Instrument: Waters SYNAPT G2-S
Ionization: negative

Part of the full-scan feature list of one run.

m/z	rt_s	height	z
452.278	807	2.8e3	1
911.560	807	2.7e3	1
476.277	807	2.5e3	1
1025.463	807	2.5e3	1
194.906	807	2.2e3	-
809.516	807	2.0e3	-
871.532	807	1.6e3	-
953.533	808	4.9e3	1
830.589	808	2.9e3	1
677.521	808	2.5e3	1
812.538	808	2.3e3	-
832.601	808	2.3e3	1
811.553	808	1.8e3	-
281.248	808	1.8e3	-
614.535	810	3.3e3	1
568.530	810	3.0e3	1
844.685	810	2.8e3	1
546.279	810	2.2e3	1
816.653	810	1.9e3	1
859.689	810	1.6e3	1
680.618	810	1.6e3	1
654.602	811	2.4e3	1
296.616	813	7.5e3	2
274.885	815	2.5e3	-
206.898	817	1.6e3	-
342.872	820	1.7e3	-
446.904	822	2.1e3	-
384.934	823	3.4e4	1
452.921	823	3.3e4	1
520.909	823	2.7e4	1
588.896	823	2.5e4	1
656.883	823	1.2e4	1
724.870	823	9.7e3	1
792.857	823	8.8e3	1
860.843	823	7.7e3	-
928.831	823	6.4e3	1
996.817	823	4.9e3	1
1064.806	823	3.3e3	-
1132.792	823	2.3e3	1
826.849	823	1.7e3	-
248.960	824	5.3e4	1
316.947	824	4.8e4	1
112.986	824	4.1e4	1
180.973	824	1.8e4	1
604.870	824	4.8e3	1
740.844	824	4.4e3	1
536.883	824	4.2e3	1
808.832	824	3.9e3	1
944.803	824	3.5e3	-
876.818	824	3.5e3	1
672.857	824	3.5e3	1
1012.790	824	3.0e3	-
902.825	824	2.7e3	-
970.812	824	2.6e3	-
1004.804	824	2.5e3	-
1080.777	824	2.3e3	-
1038.797	824	2.2e3	-
868.831	824	2.0e3	-
834.838	824	1.8e3	-
1148.765	824	1.8e3	-
1106.782	824	1.7e3	-
657.885	824	1.6e3	-
468.895	825	3.2e3	-
514.892	825	2.0e3	-
400.908	825	1.9e3	-
582.879	825	1.8e3	-
310.931	826	2.6e3	-
242.943	827	4.9e3	-
378.917	827	3.8e3	1
328.903	839	1.6e3	-
322.886	841	6.8e3	-
340.858	841	3.7e3	-
344.835	841	3.5e3	-
342.854	841	3.3e3	-
324.882	841	3.1e3	-
192.929	841	2.6e3	-
252.861	841	2.3e3	-
312.862	841	2.2e3	-
288.936	841	2.2e3	-
206.874	841	2.0e3	-
250.864	841	2.0e3	-
232.891	841	2.0e3	-
319.889	841	1.9e3	-
538.803	841	1.9e3	-
346.831	841	1.8e3	-
276.881	841	1.7e3	-
326.863	841	1.6e3	-
190.928	842	2.4e3	-
320.886	843	3.6e3	1
158.978	843	1.8e3	1
174.956	844	2.5e4	1
304.913	844	1.6e4	1
130.966	844	6.5e3	-
440.888	844	2.2e3	-
324.863	844	2.0e3	-
434.870	844	1.6e3	-
146.961	846	3.0e3	-
378.918	848	2.2e3	-
310.930	849	2.1e3	-
